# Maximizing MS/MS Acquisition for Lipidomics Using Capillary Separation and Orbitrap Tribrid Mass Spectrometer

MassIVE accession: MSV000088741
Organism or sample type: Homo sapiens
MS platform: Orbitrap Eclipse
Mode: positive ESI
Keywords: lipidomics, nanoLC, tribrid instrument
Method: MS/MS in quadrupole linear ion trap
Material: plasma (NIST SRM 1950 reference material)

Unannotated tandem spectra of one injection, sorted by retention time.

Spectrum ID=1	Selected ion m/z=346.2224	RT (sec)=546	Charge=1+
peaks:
[80.9810, 24],[82.9750, 7]
[87.9971, 6],[90.8840, 10]
[99.0221, 6],[100.0021, 9]
[102.1040, 46],[123.0530, 17]
[124.0411, 16],[141.9801, 8]
[143.0500, 12],[145.1110, 6]
[202.0271, 8],[203.0950, 7]
[206.0101, 21],[223.1030, 6]
[224.0491, 100],[230.8780, 8]
[246.0700, 17],[247.1380, 35]
[289.0670, 14],[290.9840, 9]
$$$$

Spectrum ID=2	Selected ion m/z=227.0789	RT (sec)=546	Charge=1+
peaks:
[54.9761, 65],[73.0500, 12]
[83.0461, 31],[84.9921, 6]
[90.9441, 100],[227.0771, 17]
$$$$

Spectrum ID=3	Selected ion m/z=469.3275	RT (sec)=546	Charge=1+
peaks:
[86.0830, 29],[123.1180, 57]
[168.1040, 77],[184.0680, 32]
[186.9451, 10],[202.2080, 9]
[285.0620, 11],[285.9791, 19]
[289.0150, 17],[301.9160, 9]
[302.3260, 10],[329.0881, 19]
[343.0741, 15],[355.1100, 10]
[369.1970, 55],[391.1160, 9]
[411.0781, 13],[422.1201, 17]
[423.0590, 20],[439.1811, 16]
[451.0461, 32],[452.1891, 100]
$$$$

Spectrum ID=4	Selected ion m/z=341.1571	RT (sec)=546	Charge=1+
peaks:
[54.9771, 15],[73.0981, 41]
[80.9201, 14],[82.9550, 6]
[91.0331, 49],[99.0001, 100]
[105.1080, 6],[122.9931, 8]
[140.0201, 5],[142.9481, 5]
[146.8631, 10],[164.9950, 8]
[204.9940, 9],[209.0470, 8]
[222.9180, 6],[244.9771, 6]
[253.0690, 5],[269.0950, 4]
[272.7971, 5],[283.0560, 5]
[323.2080, 8],[324.9790, 15]
$$$$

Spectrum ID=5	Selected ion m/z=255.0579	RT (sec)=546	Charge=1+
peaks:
[54.9790, 5],[56.9780, 10]
[68.9051, 8],[70.9920, 6]
[80.9420, 100],[83.0630, 10]
[85.0320, 7],[95.0340, 8]
[97.1211, 7],[99.0550, 13]
[108.9981, 5],[114.1220, 9]
[123.0581, 12],[133.1680, 7]
[134.9781, 8],[137.0370, 5]
[138.8911, 8],[142.0811, 6]
[159.1100, 12],[181.0621, 7]
[199.0080, 5],[237.0980, 7]
$$$$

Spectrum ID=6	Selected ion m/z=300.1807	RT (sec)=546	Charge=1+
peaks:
[57.0051, 5],[58.0061, 4]
[81.0201, 11],[84.0820, 3]
[85.0130, 3],[86.1011, 100]
[95.1290, 3],[102.0861, 14]
[112.0741, 6],[115.0750, 6]
[123.1650, 42],[143.0500, 14]
[159.0571, 7],[164.0570, 3]
[168.1070, 5],[176.0611, 7]
[184.0791, 3],[193.0910, 7]
[202.1040, 14],[216.1241, 16]
[250.2401, 5],[282.1220, 8]
$$$$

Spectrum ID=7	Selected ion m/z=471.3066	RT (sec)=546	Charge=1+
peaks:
[73.9870, 8],[80.9760, 10]
[84.1050, 12],[97.0790, 12]
[101.0691, 10],[102.0201, 51]
[123.1670, 57],[124.1050, 8]
[133.0650, 13],[176.0910, 10]
[202.1091, 7],[210.1070, 8]
[216.1630, 100],[218.1080, 8]
[228.2440, 7],[258.1340, 99]
[284.1011, 9],[330.9910, 7]
[372.2770, 36],[422.1410, 11]
[425.1441, 9],[440.1200, 7]
$$$$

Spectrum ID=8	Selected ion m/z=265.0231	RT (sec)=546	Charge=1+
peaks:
[56.9870, 11],[80.9911, 100]
[82.9700, 11],[91.0250, 7]
[95.0680, 6],[98.9800, 9]
[101.9871, 29],[116.9410, 8]
[123.0740, 18],[128.8920, 6]
[135.0200, 15],[144.9790, 27]
[158.9680, 17],[163.0200, 10]
[176.9740, 9],[202.0600, 16]
[204.8940, 18],[215.0640, 6]
[222.0461, 9],[223.0201, 34]
[224.0930, 7],[247.0930, 8]
$$$$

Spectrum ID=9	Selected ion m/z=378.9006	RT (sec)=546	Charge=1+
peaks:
[82.9530, 100],[102.0650, 23]
[106.9270, 19],[123.1580, 55]
[134.9430, 52],[143.0690, 72]
[144.9530, 20],[158.9930, 31]
[174.9671, 38],[184.1261, 17]
[184.8920, 33],[202.0990, 54]
[202.9420, 35],[216.0950, 42]
[242.8121, 58],[248.9520, 22]
[250.0630, 32],[259.9870, 38]
[310.9800, 34],[319.1370, 19]
[320.8050, 33],[321.1350, 34]
$$$$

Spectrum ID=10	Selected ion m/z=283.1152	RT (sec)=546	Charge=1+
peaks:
[54.9061, 10],[88.0780, 40]
[142.0260, 100]
$$$$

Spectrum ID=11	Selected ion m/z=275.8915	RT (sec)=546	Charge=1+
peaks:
[80.9530, 25],[90.9530, 23]
[99.0510, 48],[102.0340, 11]
[123.0710, 12],[134.9800, 22]
[142.9640, 10],[153.0580, 12]
[156.0410, 8],[160.0430, 14]
[164.0211, 9],[196.2300, 16]
[202.0240, 35],[204.0160, 45]
[218.2590, 12],[219.9460, 33]
[222.0311, 100],[233.8750, 11]
[240.9931, 8],[251.9141, 10]
[257.9740, 34],[259.1090, 13]
$$$$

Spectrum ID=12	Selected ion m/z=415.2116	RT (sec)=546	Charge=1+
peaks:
[72.9990, 14],[81.0140, 18]
[82.9561, 8],[91.0461, 26]
[119.1411, 100],[123.0360, 21]
[135.0431, 6],[142.9691, 48]
[164.0740, 8],[196.9241, 6]
[202.0491, 6],[209.0990, 13]
[211.0201, 6],[220.9370, 18]
[273.9780, 7],[278.9980, 10]
[288.6920, 7],[289.1511, 16]
[297.1081, 7],[344.8951, 46]
[354.8770, 7],[357.2140, 6]
$$$$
